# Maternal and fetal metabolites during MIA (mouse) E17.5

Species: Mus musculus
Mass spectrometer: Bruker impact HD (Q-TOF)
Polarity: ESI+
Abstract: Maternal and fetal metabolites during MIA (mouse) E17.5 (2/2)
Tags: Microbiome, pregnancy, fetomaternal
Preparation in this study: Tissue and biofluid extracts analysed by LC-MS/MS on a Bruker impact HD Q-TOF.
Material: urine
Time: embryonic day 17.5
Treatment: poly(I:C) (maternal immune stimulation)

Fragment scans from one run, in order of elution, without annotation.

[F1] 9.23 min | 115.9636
over 33%: 115.9633 / 74.9378

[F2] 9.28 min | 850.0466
over 33%: 808.0024 | 8 to 33%: 850.0399 / 809.0027 / 675.9714 / 173.9916 | up to 8%: 227.9241 / 400.9408 / 805.1131 / 415.2343 / 230.9500 / 319.8612 / 348.9749 / 402.7777 / 133.9760 / 343.7447 / 795.8917 / 655.7242 / 339.8628 / 371.9656 / 713.4316 / 818.5587 / 143.0584 / 256.9198 / 389.0390 / 442.8521 / 799.4825 / 118.9731 / 209.9505

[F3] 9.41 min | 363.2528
over 33%: 363.2541 | 8 to 33%: 223.1726 / 304.9490 / 329.8736 / 191.9862 / 332.8262 / 198.0730 / 186.0558 / 117.9800 / 189.9566 / 260.8336 | up to 8%: 164.9004 / 293.9090 / 341.8693 / 347.2535 / 210.9209 / 253.8120 / 263.1349 / 255.8697

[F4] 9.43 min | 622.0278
over 33%: 622.0307 | 8 to 33%: 619.4373 / 411.9776 | up to 8%: 209.9659 / 556.8592 / 455.9887 / 477.9813 / 298.8631 / 216.1124 / 351.9435 / 421.2879 / 391.0519 / 239.0142 / 309.9363 / 313.2698 / 596.9526 / 511.7284 / 530.7167 / 580.2415 / 264.9248 / 310.0079 / 410.7259 / 486.9615 / 556.6179 / 412.8475 / 304.8462 / 415.9646 / 452.9959

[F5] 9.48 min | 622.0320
over 33%: 622.0302 | 8 to 33%: 619.4426 / 83.0200 / 331.9593 / 387.1791 / 214.9960 / 336.9624 / 571.0453 / 288.9487 / 338.8835 / 524.4448 / 267.9420 / 619.3843 | up to 8%: 210.9206 / 538.7525 / 542.0231 / 492.6884 / 287.9379 / 416.7268 / 446.7298 / 460.9715 / 80.9483 / 264.9262 / 335.8452 / 395.6532 / 510.2592 / 243.9387 / 155.0021

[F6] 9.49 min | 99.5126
over 33%: 96.0080 / 97.0100 / 87.0051 | 8 to 33%: 87.9996 / 98.0075

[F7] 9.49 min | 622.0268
over 33%: 622.0300 / 619.4474 | 8 to 33%: 619.3779 / 620.4454 / 287.9536 / 475.9879 / 309.9505 / 234.9003 / 310.8351 / 541.0103 / 620.3646 / 124.9983 / 347.7200 / 602.0038 / 542.9905 / 403.2668 / 415.9650 / 265.0307 / 479.9899 / 489.9325 | up to 8%: 461.0184 / 461.7686 / 581.7963 / 558.0125 / 573.3698 / 602.6509 / 212.9735 / 320.3032

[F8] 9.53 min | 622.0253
over 33%: 622.0298 / 619.4389 / 620.4423 | 8 to 33%: 329.9672 / 620.3700 / 583.0480 / 321.3000 / 540.0076 / 484.4777 / 517.1766 / 476.0552 | up to 8%: 529.3819 / 577.6828 / 186.9670 / 582.3776 / 268.9291 / 355.2398 / 477.9801 / 560.9252 / 206.9386 / 327.9617 / 420.8340 / 457.9729 / 602.7017 / 239.1423 / 241.1067 / 413.9716 / 432.7551

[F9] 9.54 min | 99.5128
over 33%: 97.0095 | 8 to 33%: 96.0103 / 87.0067 / 88.0064 / 88.0227 / 92.9468

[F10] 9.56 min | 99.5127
over 33%: 97.0100 / 88.0069 | 8 to 33%: 96.0065 / 86.9972 / 98.0050

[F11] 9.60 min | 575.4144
over 33%: 575.4092 | 8 to 33%: 539.0059 / 533.7985 / 184.9017 / 133.9762 / 335.0439 / 507.9946 / 341.1725 / 513.8403 / 537.9440 / 80.9519 / 241.0071 / 444.7824 / 481.7997 / 178.9550 / 306.8791 / 537.9952 / 573.3735 | up to 8%: 119.9532 / 470.7724 / 522.8135 / 530.3260 / 540.9997 / 465.7118 / 532.9794 / 540.4765 / 572.9086 / 573.4611

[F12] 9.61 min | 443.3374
over 33%: 443.3326 | up to 8%: 296.8347 / 324.7912 / 80.9478 / 280.9436 / 352.0913 / 318.8127 / 113.0207 / 441.2763 / 324.8196 / 326.9180 / 379.7885 / 354.1498 / 226.9521 / 354.9081 / 184.8936 / 362.8658 / 371.7777 / 378.7959 / 387.8100

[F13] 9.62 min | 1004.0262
over 33%: 943.9886 | 8 to 33%: 944.9888 / 353.1233 / 455.8502 / 158.9697 / 560.6821 / 943.8879 / 187.0710 / 216.0050 | up to 8%: 523.6661 / 287.0639 / 429.9069 / 383.1477 / 898.6378 / 974.6975 / 642.3438 / 844.3489 / 612.6902 / 796.4850 / 653.4159 / 738.7330 / 945.9400 / 959.4456 / 992.3998 / 476.7973 / 559.5794 / 694.6197 / 739.0760

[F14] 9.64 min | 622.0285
over 33%: 622.0271 | 8 to 33%: 290.9270 / 527.5472 / 285.8122 / 540.0220 / 228.9735 / 596.4572 / 205.0327 / 224.0078 / 265.7960 / 517.5642 / 226.9922 / 363.2639 / 274.9317 / 351.9565 / 391.9745 / 619.4666 / 224.9652 / 560.0218 / 594.9781 | up to 8%: 304.8251 / 412.7693 / 546.6546 / 212.9134 / 250.9139 / 500.9109 / 194.9876 / 557.8060

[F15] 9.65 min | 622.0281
over 33%: 622.0200 | 8 to 33%: 540.0067 / 619.4217 / 479.7681 / 620.3592 / 546.7834 / 352.9502 / 413.9633 / 414.8758 / 557.2762 / 586.1617 / 390.8203 / 513.1929 / 376.8436 / 242.8418 / 287.9441 / 541.5012 / 243.9386 / 483.7040 / 619.7463 / 248.9813 / 333.9459 / 348.7828 / 477.9854 / 491.7750 / 583.7423 / 293.1390 | up to 8%: 232.9827

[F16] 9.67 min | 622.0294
over 33%: 622.0274 | 8 to 33%: 619.4296 / 539.9947 / 619.3856 / 329.9593 / 620.4465 / 241.9565 / 539.9659 / 246.9292 / 457.4836 / 501.4434 / 222.9738 / 248.9077 / 455.9977 / 619.3123 / 620.3528 | up to 8%: 311.9449 / 494.8072 / 350.8630 / 372.8692 / 561.1614 / 563.3293 / 477.9972 / 558.6603 / 254.9220 / 475.9935 / 489.7466 / 506.6797

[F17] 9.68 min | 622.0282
over 33%: 622.0303 | 8 to 33%: 619.4362 / 246.9183 / 619.3765 | up to 8%: 540.0299 / 538.6744 / 566.3044 / 197.9820 / 208.9101 / 267.9442 / 334.9471 / 537.6721 / 570.0906 / 448.6984 / 464.8810 / 567.5162 / 620.4444 / 393.9729 / 558.9302 / 80.9499 / 291.0312 / 339.2932 / 558.7292 / 309.9615 / 498.6862 / 555.6410 / 125.9868 / 439.7233

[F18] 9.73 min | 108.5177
over 33%: 96.0084 / 98.0136 | 8 to 33%: 91.9035 / 87.9961

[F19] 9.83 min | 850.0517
over 33%: 807.9990 | 8 to 33%: 850.0511 / 808.9949 / 675.9849 / 846.5886 | up to 8%: 250.9103 / 807.8553 / 806.5203 / 235.9799 / 360.1098 / 809.9160 / 809.9655 / 693.9850 / 116.0290 / 516.1684 / 317.9463 / 194.9940 / 528.6803 / 770.6300 / 527.3449 / 571.1556 / 517.0244 / 563.8970 / 756.5007 / 299.9236 / 473.7549 / 219.0640 / 184.0844

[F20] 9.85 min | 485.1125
over 33%: 485.1104 | 8 to 33%: 80.9520 / 381.8010 / 262.9552 / 482.3113 / 280.9033 / 437.8128 / 425.7836 / 431.3258 / 413.7888 / 206.1431 / 308.8087 | up to 8%: 427.2055 / 142.0230 / 320.8276 / 422.8181 / 320.8718 / 240.9479 / 343.3649

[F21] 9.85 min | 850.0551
over 33%: 808.0015 | 8 to 33%: 675.9863 / 846.5725 / 808.9999 / 808.9564 / 805.5330 | up to 8%: 563.9308 / 807.9214 / 806.4592 / 810.0032 / 598.6843 / 308.9543 / 232.9256 / 301.0607 / 171.1015 / 337.1077 / 340.9128 / 693.9853 / 722.3854 / 227.9277 / 691.6444 / 710.0112 / 236.9615 / 290.9253 / 420.2684 / 164.9576 / 637.5372 / 828.4226

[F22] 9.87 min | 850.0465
over 33%: 807.9954 / 850.0494 | 8 to 33%: 808.9939 / 675.9838 / 543.9608 | up to 8%: 472.9708 / 695.9735 / 693.5577 / 261.0145 / 243.9437 / 683.7141 / 595.1934 / 239.1390 / 87.0436 / 482.1162 / 630.5705 / 346.7877 / 387.7492 / 563.9613 / 191.1011 / 642.5992 / 802.4222 / 805.5253 / 252.1770 / 411.9413 / 474.8452 / 677.0007 / 846.5327

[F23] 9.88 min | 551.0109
over 33%: 527.9949 / 536.9991 | 8 to 33%: 539.5001 / 526.9941 / 537.4968 / 528.9954 / 537.9992 / 115.9650 / 538.4937 / 539.9945 / 133.9672 / 540.4996 | up to 8%: 480.9900 / 529.4714 / 528.1997 / 528.4916 / 488.9997 / 95.0057 / 385.4674 / 394.7527 / 117.0703 / 320.9207 / 522.8381 / 471.9905 / 527.4888 / 494.7323 / 526.5105 / 362.8161

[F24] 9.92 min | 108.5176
over 33%: 98.0129 / 96.0086 / 87.0055 / 78.0008 / 86.0062 | 8 to 33%: 107.0163 / 104.0362

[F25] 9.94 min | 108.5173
over 33%: 98.0132 / 101.0150 / 96.0070 | 8 to 33%: 86.0076 / 84.0052 / 97.0009 / 97.0332 / 87.0048 / 99.9467 / 88.0050 / 85.0003

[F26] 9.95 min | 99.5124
over 33%: 97.0088 / 96.0096 | 8 to 33%: 88.0023 / 82.0948 / 83.9780

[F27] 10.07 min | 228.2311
over 33%: 228.2322 / 119.9747 | 8 to 33%: 163.9668 / 181.9698 / 187.1776 / 185.9888 / 175.1100 / 127.9796 / 187.9902 / 203.9451 / 140.9936 / 175.9000 | up to 8%: 220.9072 / 131.9668 / 120.9719 / 212.1236 / 186.9817 / 212.9270 / 117.9747

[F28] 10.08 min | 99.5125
over 33%: 97.0092 | 8 to 33%: 96.0098 / 88.0049 / 89.0013 | up to 8%: 92.9421

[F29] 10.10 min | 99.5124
over 33%: 97.0126 | 8 to 33%: 88.0055 / 98.0069 / 77.9984 / 96.9955 / 88.0238 / 96.0093 / 90.9465 / 74.9384

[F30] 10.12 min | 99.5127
over 33%: 97.0099 | 8 to 33%: 88.0235 / 98.0041 | up to 8%: 88.0073 / 96.0092 / 87.0042

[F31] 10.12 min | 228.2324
over 33%: 228.2317 | 8 to 33%: 181.9751 / 84.0794 / 142.9930 / 186.9830 | up to 8%: 181.9275 / 163.9377 / 152.9893 / 116.9652 / 130.9348 / 163.0110 / 117.9818 / 118.9656 / 184.9858 / 204.9658 / 131.0115 / 163.9583 / 145.9569 / 195.9290 / 212.9317

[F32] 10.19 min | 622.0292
over 33%: 622.0267 | 8 to 33%: 354.9466 / 502.7050 / 619.4288 / 307.9461 / 373.9633 / 167.9768 / 619.1577 / 206.0202 / 413.9687 / 89.0576 / 620.3683 / 205.1648 / 272.9903 / 321.8934 / 564.4469 / 332.9040 / 518.7443 / 571.5254 / 504.6584 / 517.6935 / 266.9342 / 504.7451 / 577.8987 / 596.1799 / 287.9353 / 494.0055 / 533.7980

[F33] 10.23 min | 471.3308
over 33%: 471.3271 | 8 to 33%: 275.1356 / 424.2032 / 87.0415 / 386.7982 / 291.7928 / 154.0863 / 173.1291 / 348.8709 / 375.7373 | up to 8%: 316.8062 / 383.7692 / 413.2646 / 428.7613 / 469.1983 / 347.9157 / 424.7344 / 469.3125 / 347.0189 / 405.7882 / 424.9115 / 433.7434 / 447.8081 / 179.0178 / 346.7134 / 441.7242 / 241.1380 / 352.8220

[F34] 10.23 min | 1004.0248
over 33%: 943.9921 | 8 to 33%: 944.9875 / 561.5782 / 579.5119 / 1001.1214 / 911.3223 / 752.4986 / 840.5150 / 900.3484 / 965.6234 / 680.5029 / 842.6489 / 849.5124 / 133.9727 / 385.2711 / 884.9316 / 830.4973 / 966.6198 | up to 8%: 87.0578 / 614.9564 / 631.1503 / 961.9891 / 511.0258 / 383.2034 / 848.4080 / 850.6431 / 915.5885 / 739.6375

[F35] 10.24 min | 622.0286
over 33%: 622.0286 | 8 to 33%: 393.9605 / 539.9952 / 311.9503 / 530.6531 / 274.9356 / 160.9761 / 600.3036 / 436.7678 / 287.9480 / 135.0011 / 579.0399 | up to 8%: 244.9222 / 376.7764 / 359.8180 / 619.3574 / 206.9645 / 267.9499 / 270.8806 / 331.9635 / 383.0101 / 248.8853 / 247.9267 / 540.9969 / 551.6589 / 558.0156 / 619.4094 / 235.8173

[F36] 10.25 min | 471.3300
over 33%: 471.3276 | 8 to 33%: 162.9062 / 360.8268 / 315.0205 | up to 8%: 107.9731 / 463.8249 / 426.0344 / 451.7576 / 400.9338 / 469.8114 / 331.7929 / 398.8617 / 469.3068 / 156.9941 / 428.8292 / 229.9357 / 225.0722 / 423.7994 / 432.8990 / 467.3838 / 220.9659 / 344.8320 / 424.7059 / 469.2560 / 354.6915 / 364.7332 / 205.8813 / 354.8999

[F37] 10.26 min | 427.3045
over 33%: 427.3026 | 8 to 33%: 401.3173 | up to 8%: 129.0529 / 336.8208 / 299.7957 / 304.8216 / 393.1143 / 424.4602 / 125.0971 / 185.8910 / 180.0704 / 253.1930 / 214.1495 / 312.7769 / 336.9783 / 208.8772 / 246.8770 / 402.7473 / 215.8853 / 243.8766 / 362.1748 / 382.8272 / 328.8113 / 365.2612 / 402.8410 / 382.7851 / 284.1445 / 420.0992

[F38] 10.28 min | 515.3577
over 33%: 515.3538 | 8 to 33%: 455.5240 / 368.7890 / 211.0383 / 470.9710 / 394.9870 / 474.0619 / 158.9599 / 247.0289 / 405.8104 / 152.0349 / 260.9157 / 290.8344 / 482.5072 / 160.9699 / 239.9868 / 329.9722 / 357.7358 / 79.0548 / 472.9793 | up to 8%: 512.7451 / 308.8912 / 485.8317 / 447.2148 / 159.9634 / 349.8397 / 384.7702 / 451.1548

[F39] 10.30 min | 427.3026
over 33%: 427.3018 | 8 to 33%: 184.8906 / 425.2895 / 81.0726 / 420.8402 / 314.8496 / 129.0578 / 356.3401 / 385.3948 / 175.1428 / 279.8527 / 323.0094 / 340.7837 | up to 8%: 313.3294 / 386.9815 / 276.8418 / 330.8233 / 425.7329 / 355.8119 / 381.7932 / 310.8335 / 401.7947 / 260.8346 / 329.2050 / 119.0843

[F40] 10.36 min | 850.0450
over 33%: 807.9999 / 850.0499 | 8 to 33%: 809.0049 / 675.9744 | up to 8%: 563.9842 / 236.9596 / 543.9698 / 304.8445 / 205.0111 / 806.3569 / 286.7821 / 388.9780 / 175.9903 / 411.9546 / 184.0760 / 297.9392 / 192.0037 / 247.9336 / 269.9308 / 163.0468 / 452.8999 / 669.6859 / 129.0540 / 584.6414 / 744.5266 / 748.3458 / 810.0043 / 248.9030

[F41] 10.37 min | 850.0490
over 33%: 807.9969 | 8 to 33%: 850.0498 / 809.0167 / 675.9733 | up to 8%: 543.9780 / 563.9660 / 809.9901 / 807.7973 / 90.9778 / 248.9017 / 391.9335 / 331.8396 / 441.9923 / 523.9001 / 347.9905 / 392.7059 / 482.8572 / 553.2501 / 655.9644 / 259.8775 / 287.0215 / 523.9592 / 89.0617 / 337.9395 / 748.6816 / 574.0555 / 675.9200 / 799.8178

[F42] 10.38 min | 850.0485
over 33%: 808.0023 / 850.0518 | 8 to 33%: 675.9836 / 808.9926 / 337.9575 | up to 8%: 317.9437 / 255.9140 / 808.4841 / 115.0703 / 807.8542 / 246.9140 / 319.9385 / 805.5264 / 809.9943 / 783.4968 / 299.9250 / 300.0995 / 412.9161 / 553.2651 / 729.4648 / 87.0454 / 333.1222 / 809.0785 / 309.9770 / 634.6729 / 339.9249 / 449.9597 / 496.9786

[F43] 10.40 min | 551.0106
over 33%: 527.9930 / 537.0087 / 115.9646 / 117.9597 / 529.0103 / 95.0093 / 539.4983 / 119.0856 / 133.0675 / 540.5038 / 471.9816 / 119.0539 | 8 to 33%: 481.4954 / 537.4962 / 528.4962 / 277.9570 / 453.9359 / 273.9151 / 319.7175 / 420.1945 / 282.2889 / 353.2938 / 431.9411 / 298.9080 / 392.9265 / 156.9949 / 317.3250 / 324.8734

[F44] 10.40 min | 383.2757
over 33%: 383.2773 | 8 to 33%: 152.9966 / 159.1100 / 168.0265 / 251.9483 | up to 8%: 251.9217 / 313.2087 / 122.0148 / 367.3750 / 264.8846 / 381.0941 / 324.8974 / 359.8332 / 359.8819

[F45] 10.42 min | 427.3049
over 33%: 427.3008 | 8 to 33%: 158.1254 / 386.1897 / 393.3115 / 220.9491 / 386.9866 / 411.2822 / 322.7832 / 362.7748 / 420.7110 / 169.0831 / 312.8824 / 313.8953 / 401.7805 / 253.0169 / 313.8387 / 379.7808 | up to 8%: 384.7483 / 244.9507 / 330.7417 / 345.7845 / 384.9066 / 178.9843 / 338.8016 / 425.2055 / 137.0127 / 245.8787 / 326.8123

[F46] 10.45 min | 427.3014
over 33%: 425.2822 / 384.7567 / 158.9746 / 170.8896 / 346.8416 / 419.3217 / 400.8646 / 425.4365 / 253.9112 / 305.8109 / 85.1018 / 317.2859 / 404.7387 / 83.0230 / 90.9764 / 107.9652 / 325.8153 / 385.7494 / 107.0859 / 251.9527 / 284.8067 / 315.1100 / 386.8146 / 424.3183 / 399.0151 / 401.8279 / 361.8198 / 403.3094

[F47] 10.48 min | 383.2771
over 33%: 383.2788 | 8 to 33%: 330.0733 / 332.3002 / 133.9343 / 235.1618 / 252.9145 / 233.9010 / 304.1404 / 313.1687 / 336.3324 / 83.0190 / 206.9361 / 341.1811 / 353.7778 / 226.0499 / 120.0866 / 223.8819 | up to 8%: 215.8565 / 316.7456 / 357.8252 / 314.8480

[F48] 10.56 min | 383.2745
over 33%: 383.2794 | 8 to 33%: 222.9117 / 349.7866 / 244.8549 / 233.9027 / 212.9795 / 360.8466 / 381.3107 / 310.0965 / 326.8148 / 358.2106 / 344.8188 / 322.8067 / 117.9594 / 322.9404 / 338.8389 / 322.0646 / 358.7736 / 381.1310 | up to 8%: 162.9197 / 233.9367 / 334.8721 / 338.3471

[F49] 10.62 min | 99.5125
over 33%: 97.0116 / 98.0080 / 88.0044 | 8 to 33%: 89.0046 / 96.0056 / 96.9475 / 77.9990 / 76.9341 / 74.9348 / 87.0052 | up to 8%: 92.9494

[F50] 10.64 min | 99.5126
over 33%: 97.0099 / 88.0025 | 8 to 33%: 98.0093 / 87.0031

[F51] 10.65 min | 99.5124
over 33%: 97.0093 / 96.0117 / 88.0062 | 8 to 33%: 98.0052 / 79.0192 / 87.0513
